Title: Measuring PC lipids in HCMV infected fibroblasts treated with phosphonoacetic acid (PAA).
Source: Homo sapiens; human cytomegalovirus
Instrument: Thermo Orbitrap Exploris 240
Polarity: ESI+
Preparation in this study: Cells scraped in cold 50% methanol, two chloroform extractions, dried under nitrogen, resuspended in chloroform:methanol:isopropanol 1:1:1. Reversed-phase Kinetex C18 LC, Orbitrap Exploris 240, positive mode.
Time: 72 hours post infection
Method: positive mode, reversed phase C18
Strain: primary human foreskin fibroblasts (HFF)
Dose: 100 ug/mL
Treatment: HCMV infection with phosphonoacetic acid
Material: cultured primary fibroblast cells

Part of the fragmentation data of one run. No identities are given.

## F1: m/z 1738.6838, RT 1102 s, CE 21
mz|INTENSITY
165.218|82.3
165.598|77.9
202.349|76.2
248.136|84.1
399.705|83.9
625.018|91.2
788.536|82.6
830.724|92.8
1157.365|100.0
1283.056|94.3

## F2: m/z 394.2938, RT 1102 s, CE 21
mz|INTENSITY
61.987|51.0
72.929|45.2
73.052|52.6
149.022|62.9
150.027|62.8
151.028|65.7
175.057|47.6
209.117|100.0
341.067|47.4
394.297|79.0

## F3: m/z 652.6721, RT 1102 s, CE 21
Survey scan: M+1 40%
mz|INTENSITY
88.112|100.0
183.111|15.5
265.827|18.2
326.302|17.1
366.772|21.4
384.251|16.5
391.160|19.6
411.131|23.2
566.569|18.2

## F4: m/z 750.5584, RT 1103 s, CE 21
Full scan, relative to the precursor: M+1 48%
mz|INTENSITY
88.112|100.0
750.558|53.8

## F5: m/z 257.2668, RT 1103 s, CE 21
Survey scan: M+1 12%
mz|INTENSITY
150.016|1.0
159.096|0.8
194.008|1.0
195.012|3.1
257.267|100.0

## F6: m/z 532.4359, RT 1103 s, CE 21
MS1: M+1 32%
mz|INTENSITY
67.194|22.5
69.471|20.3
86.472|19.0
96.533|22.9
112.267|22.9
142.122|100.0
142.159|20.1
184.729|25.0
234.330|19.7
252.402|23.0

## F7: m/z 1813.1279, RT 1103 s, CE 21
mz|INTENSITY
168.951|87.6
257.246|96.8
341.506|93.3
434.321|84.1
764.643|89.7
847.785|100.0
851.670|94.7
1357.297|94.7
1397.489|90.4
1432.967|89.9

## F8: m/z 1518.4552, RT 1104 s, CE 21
mz|INTENSITY
162.928|83.4
175.758|79.5
191.521|96.4
207.946|79.9
213.742|81.1
234.108|100.0
251.039|80.2
299.939|87.5
1118.355|92.7
1281.240|84.0

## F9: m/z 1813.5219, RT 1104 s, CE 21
mz|INTENSITY
202.090|100.0
260.845|62.8
305.700|56.8
416.829|68.4
435.034|61.4
691.352|64.9

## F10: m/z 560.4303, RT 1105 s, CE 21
mz|INTENSITY
71.008|41.8
102.128|43.2
147.990|43.6
170.154|100.0
221.775|45.9
251.174|46.6
371.840|43.6
480.098|48.8

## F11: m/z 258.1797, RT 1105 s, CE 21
mz|INTENSITY
55.032|3.7
73.012|3.4
196.005|8.7
208.797|3.3
258.179|100.0

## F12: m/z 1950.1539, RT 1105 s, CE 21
mz|INTENSITY
163.685|70.4
275.571|57.5
286.633|76.8
1913.925|100.0

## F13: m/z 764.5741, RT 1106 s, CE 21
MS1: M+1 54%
mz|INTENSITY
102.128|100.0
764.573|37.7

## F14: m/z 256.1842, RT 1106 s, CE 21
mz|INTENSITY
88.076|0.6
125.107|0.8
194.009|3.9
256.184|100.0

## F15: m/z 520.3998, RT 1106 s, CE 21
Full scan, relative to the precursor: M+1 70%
mz|INTENSITY
57.030|95.3
143.113|100.0
251.041|80.1
317.956|97.3
382.810|97.9

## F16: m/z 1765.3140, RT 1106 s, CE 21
mz|INTENSITY
263.008|77.3
693.951|68.8
942.000|100.0
1139.708|82.2

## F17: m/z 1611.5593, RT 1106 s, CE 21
mz|INTENSITY
156.972|79.2
179.395|99.7
184.357|95.8
197.110|82.9
247.422|92.0
250.527|88.9
280.276|97.3
298.543|100.0
508.889|95.1
1044.789|92.4

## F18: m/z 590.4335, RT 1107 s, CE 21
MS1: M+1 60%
mz|INTENSITY
102.128|100.0
251.160|19.2
281.036|22.4
330.846|26.6
336.043|17.4
372.046|16.7
411.694|20.8
462.361|16.9
471.230|19.0
590.435|40.4

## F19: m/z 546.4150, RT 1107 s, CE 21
mz|INTENSITY
60.037|38.4
94.889|35.7
109.926|34.9
112.089|38.6
119.964|33.6
156.139|100.0
188.041|35.9
211.230|40.6
255.880|46.9
313.788|37.4

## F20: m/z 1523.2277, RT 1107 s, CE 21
mz|INTENSITY
162.505|33.7
178.364|37.2
203.085|63.5
323.561|36.5
602.202|36.2
626.722|37.5
820.138|40.3
1082.871|82.4
1083.005|100.0

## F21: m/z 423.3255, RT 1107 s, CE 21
mz|INTENSITY
90.009|5.6
107.973|5.7
123.969|6.1
220.743|6.1
251.977|6.6
326.168|6.3
336.353|6.5
414.683|6.3
416.058|7.4
423.325|100.0

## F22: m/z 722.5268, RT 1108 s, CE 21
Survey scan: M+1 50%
mz|INTENSITY
93.966|2.6
286.921|2.7
340.217|3.0
467.453|2.9
495.266|8.4
551.326|19.7
607.391|21.9
663.454|28.6
679.253|2.5
722.526|100.0

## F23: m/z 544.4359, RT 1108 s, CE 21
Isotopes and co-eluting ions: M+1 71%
mz|INTENSITY
89.946|51.3
101.113|48.6
102.128|55.4
115.862|58.9
142.057|51.3
158.964|59.9
161.901|51.7
178.900|51.2
215.941|57.3
227.083|100.0

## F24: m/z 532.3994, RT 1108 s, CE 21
mz|INTENSITY
58.050|26.9
104.991|20.3
142.123|100.0
216.779|23.9
362.744|24.2
476.070|22.1

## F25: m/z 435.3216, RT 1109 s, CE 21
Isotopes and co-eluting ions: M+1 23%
mz|INTENSITY
52.217|26.1
56.270|24.6
56.384|25.7
57.298|24.2
70.582|27.0
78.612|23.5
156.779|26.1
276.006|22.9
353.739|23.4
435.325|100.0

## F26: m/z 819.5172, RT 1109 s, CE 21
mz|INTENSITY
100.961|67.9
138.862|73.6
156.174|100.0
327.236|75.0
542.385|76.6
636.340|85.3
727.339|89.1

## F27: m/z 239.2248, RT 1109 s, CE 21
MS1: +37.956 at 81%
mz|INTENSITY
54.941|7.2
102.128|100.0
174.785|6.9
207.951|6.9
226.152|7.3
234.770|7.7

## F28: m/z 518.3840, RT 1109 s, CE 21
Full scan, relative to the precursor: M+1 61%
mz|INTENSITY
79.950|22.4
105.046|25.6
128.107|100.0
136.950|24.6
204.877|23.6
214.078|22.9
246.089|22.0
257.938|27.5
281.180|25.3
345.926|23.9

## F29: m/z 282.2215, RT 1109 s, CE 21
mz|INTENSITY
54.948|4.0
125.875|4.2
242.009|4.5
282.222|100.0

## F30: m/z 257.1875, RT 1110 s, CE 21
mz|INTENSITY
56.918|1.1
62.989|0.9
104.954|0.9
144.947|0.8
150.922|0.8
195.013|1.8
196.005|1.6
255.183|0.9
257.187|100.0

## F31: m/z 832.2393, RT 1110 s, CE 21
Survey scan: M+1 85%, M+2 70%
mz|INTENSITY
112.050|7.6
221.085|13.0
239.095|11.5
281.050|10.6
299.061|22.0
355.070|55.1
395.323|9.0
415.037|15.1
429.090|9.8
832.236|100.0

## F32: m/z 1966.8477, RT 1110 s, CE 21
mz|INTENSITY
161.663|88.5
189.822|86.0
292.146|90.8
308.282|100.0
319.861|90.2
378.265|98.9
447.845|96.6
831.496|98.6
1018.099|92.5
1685.921|93.0

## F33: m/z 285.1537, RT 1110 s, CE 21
mz|INTENSITY
54.980|10.3
58.972|9.8
113.054|10.2
116.966|39.8
159.013|53.0
200.062|10.5
201.060|32.8
241.091|37.6
243.107|72.1
285.154|100.0

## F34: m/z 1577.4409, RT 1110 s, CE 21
mz|INTENSITY
185.339|21.5
203.085|100.0
314.824|24.8
392.241|21.0
520.062|22.2
531.174|26.1
936.752|21.9

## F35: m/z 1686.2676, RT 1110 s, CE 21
mz|INTENSITY
159.915|15.5
163.616|15.4
203.085|100.0
293.942|16.9
428.332|17.1
486.465|15.8
644.693|18.7
911.096|16.0
994.754|15.5
1633.204|17.4

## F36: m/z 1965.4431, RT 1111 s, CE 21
mz|INTENSITY
214.986|88.2
274.562|83.4
275.168|81.7
323.807|93.9
469.052|97.9
621.786|87.4
863.297|88.0
999.841|85.7
1340.565|100.0
1544.785|93.7

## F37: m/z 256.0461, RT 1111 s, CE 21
mz|INTENSITY
125.107|10.4
194.009|63.4
256.046|100.0

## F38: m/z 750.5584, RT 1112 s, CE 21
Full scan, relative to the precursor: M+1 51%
mz|INTENSITY
88.112|100.0
750.558|57.0

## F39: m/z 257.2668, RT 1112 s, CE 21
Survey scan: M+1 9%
mz|INTENSITY
59.016|0.9
128.899|1.1
176.868|1.0
185.949|1.0
195.013|1.9
196.005|1.6
257.267|100.0

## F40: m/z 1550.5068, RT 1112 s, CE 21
mz|INTENSITY
187.226|91.3
191.721|87.0
221.610|79.7
257.124|87.5
297.664|100.0
417.908|90.0
499.447|88.7
1022.934|90.6

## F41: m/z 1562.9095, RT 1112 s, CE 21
mz|INTENSITY
169.002|80.6
233.811|91.8
260.791|100.0
373.588|82.0
1235.912|95.8

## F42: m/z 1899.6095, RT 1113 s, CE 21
mz|INTENSITY
233.595|89.0
244.341|80.0
770.172|82.9
1679.318|100.0
1802.969|84.0

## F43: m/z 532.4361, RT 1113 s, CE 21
mz|INTENSITY
142.123|100.0
159.154|31.0
307.963|25.3
336.360|31.6
415.121|28.1

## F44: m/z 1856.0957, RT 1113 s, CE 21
mz|INTENSITY
193.528|82.1
278.058|77.1
298.109|95.6
367.115|77.4
384.539|75.5
585.870|89.9
1722.331|100.0

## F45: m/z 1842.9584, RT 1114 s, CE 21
mz|INTENSITY
165.683|100.0
200.573|84.5
395.569|79.2
407.890|89.1
1191.780|90.6

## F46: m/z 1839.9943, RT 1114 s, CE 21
mz|INTENSITY
158.741|84.5
334.393|100.0
579.112|91.7
1215.695|92.9
1829.462|92.1

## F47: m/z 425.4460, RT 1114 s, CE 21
mz|INTENSITY
97.111|96.4
181.199|100.0
280.237|98.8
350.848|96.4

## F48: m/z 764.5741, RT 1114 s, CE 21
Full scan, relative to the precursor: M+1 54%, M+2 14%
mz|INTENSITY
102.128|100.0
764.574|35.7

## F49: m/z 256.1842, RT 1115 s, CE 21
mz|INTENSITY
125.107|0.7
194.009|3.4
256.184|100.0

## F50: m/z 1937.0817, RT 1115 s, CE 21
mz|INTENSITY
151.959|82.2
175.566|79.7
217.612|91.6
325.592|85.1
329.138|75.1
679.615|100.0
759.029|80.6
914.566|79.2
1209.781|86.4
1753.631|77.3

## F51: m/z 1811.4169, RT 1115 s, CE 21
mz|INTENSITY
154.508|78.8
166.666|81.7
278.293|78.4
1552.688|100.0
1558.809|95.0

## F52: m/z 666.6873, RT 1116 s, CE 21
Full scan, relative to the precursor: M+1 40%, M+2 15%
mz|INTENSITY
102.128|100.0
137.827|5.0
224.818|4.8
257.843|4.8
284.221|5.1
500.522|5.2
565.564|12.3
625.010|5.1
666.687|18.7

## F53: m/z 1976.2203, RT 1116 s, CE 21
mz|INTENSITY
226.202|83.9
248.042|81.2
308.583|95.9
345.498|80.5
405.476|89.1
615.540|80.4
733.817|100.0
1123.765|87.9
1432.705|81.2
1666.712|93.5

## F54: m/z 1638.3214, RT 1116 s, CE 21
mz|INTENSITY
171.107|83.0
179.027|83.1
335.827|88.0
356.710|100.0
492.673|91.5
624.045|90.2
641.934|92.5
707.687|97.1
1010.344|85.6
1336.399|91.9

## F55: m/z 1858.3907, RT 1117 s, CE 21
mz|INTENSITY
325.269|87.7
390.308|84.0
1185.324|100.0
1466.865|87.3

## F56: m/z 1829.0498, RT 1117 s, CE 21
mz|INTENSITY
187.989|82.2
210.673|88.4
333.962|100.0
507.938|80.9
534.822|91.2
536.182|95.3
579.705|86.4

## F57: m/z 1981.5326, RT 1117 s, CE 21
mz|INTENSITY
430.482|80.4
473.393|79.2
494.975|78.1
1209.110|88.6
1298.589|100.0
1708.165|91.7

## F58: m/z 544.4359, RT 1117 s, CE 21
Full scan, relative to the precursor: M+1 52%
mz|INTENSITY
60.067|60.9
100.125|46.3
107.017|50.5
137.001|55.3
157.912|63.8
158.963|66.1
227.083|100.0
272.313|72.0
344.210|48.2
478.706|50.2

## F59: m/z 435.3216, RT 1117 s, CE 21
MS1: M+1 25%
mz|INTENSITY
97.082|21.4
102.124|23.0
238.018|18.5
268.034|20.3
391.367|20.4
435.327|100.0

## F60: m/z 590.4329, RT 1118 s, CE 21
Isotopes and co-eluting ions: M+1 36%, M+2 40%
mz|INTENSITY
102.128|100.0
145.994|14.9
164.133|14.3
181.231|14.7
401.443|19.5
416.754|18.3
487.726|18.6
496.992|16.8
590.429|24.3

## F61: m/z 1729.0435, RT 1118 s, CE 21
mz|INTENSITY
161.488|78.5
221.381|82.1
241.661|80.5
278.168|86.9
326.110|86.9
888.004|100.0
1173.539|92.8

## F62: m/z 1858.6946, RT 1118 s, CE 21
mz|INTENSITY
172.605|87.2
352.122|92.7
389.348|100.0
588.332|97.1

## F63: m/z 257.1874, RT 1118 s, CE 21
mz|INTENSITY
59.949|0.9
116.982|0.9
191.136|0.9
195.012|2.3
257.187|100.0

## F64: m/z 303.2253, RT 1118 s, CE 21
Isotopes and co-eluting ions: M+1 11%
mz|INTENSITY
88.112|20.5
100.019|8.5
102.128|100.0
287.855|7.4

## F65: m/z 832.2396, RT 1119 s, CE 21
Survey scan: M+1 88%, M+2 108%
mz|INTENSITY
96.035|8.7
221.084|16.8
239.094|16.5
281.051|10.7
299.062|22.8
355.070|62.1
415.033|10.7
449.448|7.9
542.562|8.0
832.239|100.0

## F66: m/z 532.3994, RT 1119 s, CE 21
mz|INTENSITY
57.030|20.5
126.141|21.6
142.123|100.0
144.132|22.0
181.190|21.1
189.821|22.1
249.291|23.1
327.111|23.0
339.960|23.0
485.121|22.5

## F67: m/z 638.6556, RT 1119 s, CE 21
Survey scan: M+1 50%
mz|INTENSITY
102.128|100.0
103.131|19.0
189.918|17.2
445.294|16.8

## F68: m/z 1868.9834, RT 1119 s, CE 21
mz|INTENSITY
159.832|94.9
174.605|89.6
513.960|87.3
668.363|92.9
753.558|95.1
894.413|100.0
1077.236|90.0
1165.567|82.1
1778.809|88.8

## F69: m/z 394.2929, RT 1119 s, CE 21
mz|INTENSITY
94.957|44.7
129.028|52.8
150.027|45.3
209.117|100.0

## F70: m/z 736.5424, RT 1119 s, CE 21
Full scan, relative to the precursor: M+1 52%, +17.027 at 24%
mz|INTENSITY
126.126|3.1
152.888|3.3
227.075|3.2
453.846|2.9
495.264|4.4
551.328|6.0
607.392|7.8
624.991|3.2
663.452|16.0
736.542|100.0

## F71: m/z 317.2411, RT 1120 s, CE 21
mz|INTENSITY
55.059|7.9
73.919|9.3
92.093|7.8
100.881|7.1
102.128|100.0
148.844|7.5

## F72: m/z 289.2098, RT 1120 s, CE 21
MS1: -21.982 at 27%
mz|INTENSITY
50.899|12.4
67.927|14.0
69.925|13.4
88.112|100.0
91.957|14.6
149.169|10.7
219.100|12.6

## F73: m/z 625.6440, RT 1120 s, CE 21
mz|INTENSITY
77.912|18.2
88.112|100.0
93.072|20.9
160.905|19.7
179.087|18.4
347.064|19.0
513.257|74.1
525.145|21.3
625.637|64.6

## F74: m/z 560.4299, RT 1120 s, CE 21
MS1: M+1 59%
mz|INTENSITY
117.018|49.4
170.154|100.0
298.871|47.9
307.909|47.6
407.369|56.6
424.787|50.4
462.488|46.9
474.299|46.3
496.024|53.3

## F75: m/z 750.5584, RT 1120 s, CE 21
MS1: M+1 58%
mz|INTENSITY
88.112|100.0
750.558|51.0

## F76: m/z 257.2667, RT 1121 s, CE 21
mz|INTENSITY
100.997|0.8
101.078|0.9
117.939|0.9
192.956|0.8
195.013|1.3
196.005|1.7
203.070|0.8
233.162|0.8
237.975|0.9
257.267|100.0

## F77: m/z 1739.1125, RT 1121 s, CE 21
mz|INTENSITY
163.527|90.1
168.306|81.7
175.816|83.6
192.952|95.7
245.626|78.4
263.314|88.4
1096.984|97.6
1469.584|100.0

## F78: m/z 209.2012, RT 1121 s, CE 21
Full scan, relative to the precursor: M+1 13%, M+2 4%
mz|INTENSITY
149.023|3.9
167.034|0.5
209.201|100.0

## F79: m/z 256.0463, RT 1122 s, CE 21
mz|INTENSITY
125.107|7.7
194.009|64.6
256.046|100.0

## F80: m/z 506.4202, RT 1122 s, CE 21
mz|INTENSITY
64.977|79.7
66.210|84.2
66.798|93.1
70.682|80.2
104.497|75.6
116.550|100.0
141.011|92.8
173.519|76.6
414.005|82.4

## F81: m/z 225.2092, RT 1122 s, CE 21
mz|INTENSITY
88.112|22.5
100.112|93.0
102.128|100.0

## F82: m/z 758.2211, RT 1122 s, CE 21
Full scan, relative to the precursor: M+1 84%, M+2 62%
mz|INTENSITY
149.045|8.5
281.051|14.2
299.062|29.7
341.018|12.1
355.070|18.4
359.029|12.5
415.037|12.8
429.088|7.3
503.106|11.5
758.221|100.0

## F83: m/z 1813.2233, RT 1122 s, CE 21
mz|INTENSITY
164.018|93.1
166.885|90.1
211.949|84.4
217.306|81.7
283.953|78.0
293.052|100.0
530.869|88.4
933.231|85.9
1120.052|88.1

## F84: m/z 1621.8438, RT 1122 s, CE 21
mz|INTENSITY
162.984|99.7
164.701|94.9
251.637|85.9
551.393|93.2
670.969|95.8
746.230|86.3
748.864|100.0
1191.897|86.1

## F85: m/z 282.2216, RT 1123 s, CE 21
mz|INTENSITY
55.026|4.1
105.988|5.1
232.776|4.6
239.267|3.9
274.810|4.3
282.222|100.0

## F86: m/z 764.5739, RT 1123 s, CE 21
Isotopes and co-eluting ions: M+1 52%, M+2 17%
mz|INTENSITY
102.128|100.0
764.574|34.1

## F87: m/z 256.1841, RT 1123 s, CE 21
mz|INTENSITY
88.076|0.6
125.107|0.8
194.009|4.3
256.184|100.0

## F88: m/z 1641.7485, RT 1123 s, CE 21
mz|INTENSITY
222.149|90.9
484.425|96.2
515.378|97.8
556.953|99.1
616.975|90.4
785.185|96.6
900.472|98.8
1099.273|100.0

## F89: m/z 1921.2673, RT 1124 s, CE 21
mz|INTENSITY
207.060|92.1
220.061|91.4
274.730|87.6
308.727|84.3
1506.442|100.0
1888.637|99.8

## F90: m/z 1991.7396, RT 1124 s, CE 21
mz|INTENSITY
158.784|95.3
232.308|82.5
272.842|82.5
497.307|90.1
624.973|78.3
801.753|100.0
972.512|81.5
1028.986|84.1
1188.366|97.4
1396.827|88.3

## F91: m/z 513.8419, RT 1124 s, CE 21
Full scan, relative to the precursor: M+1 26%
mz|INTENSITY
102.127|75.0
107.129|56.0
188.242|51.3
268.022|56.3
293.272|53.3
363.790|80.2
408.788|100.0
471.796|87.6

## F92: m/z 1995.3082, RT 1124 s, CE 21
mz|INTENSITY
167.867|84.7
263.603|85.1
274.626|85.0
366.722|92.0
613.104|96.9
689.920|86.6
1309.157|94.7
1816.248|100.0

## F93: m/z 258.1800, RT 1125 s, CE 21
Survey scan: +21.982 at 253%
mz|INTENSITY
108.882|4.1
196.004|7.5
258.179|100.0

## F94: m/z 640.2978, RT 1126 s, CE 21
mz|INTENSITY
102.128|100.0
188.904|14.9
300.838|16.0
564.687|16.2

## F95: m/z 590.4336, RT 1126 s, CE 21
mz|INTENSITY
69.044|17.0
102.128|100.0
111.085|15.6
118.988|15.6
137.158|17.0
332.152|16.1
336.698|16.1
505.259|17.7
522.441|15.5
590.430|39.2

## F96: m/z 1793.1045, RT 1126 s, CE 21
mz|INTENSITY
169.113|85.5
248.718|99.8
289.500|100.0
316.589|92.6
538.584|83.9
622.002|88.5
792.511|97.5

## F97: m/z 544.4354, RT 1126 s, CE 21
mz|INTENSITY
57.971|66.4
82.019|63.8
86.960|64.8
89.122|60.0
202.037|69.0
227.084|100.0
278.919|67.0
319.100|60.8
336.139|75.0
425.966|61.4

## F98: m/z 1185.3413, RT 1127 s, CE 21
mz|INTENSITY
152.252|90.7
255.344|76.6
1004.414|77.9
1150.367|100.0
1160.503|99.5

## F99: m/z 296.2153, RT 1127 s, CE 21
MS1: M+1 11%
mz|INTENSITY
83.086|1.1
90.977|1.2
125.107|22.8
207.186|46.0
296.216|100.0

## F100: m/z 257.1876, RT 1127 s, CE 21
mz|INTENSITY
86.097|1.0
129.951|0.9
130.982|1.2
195.013|3.3
215.076|1.2
218.009|0.9
257.187|100.0
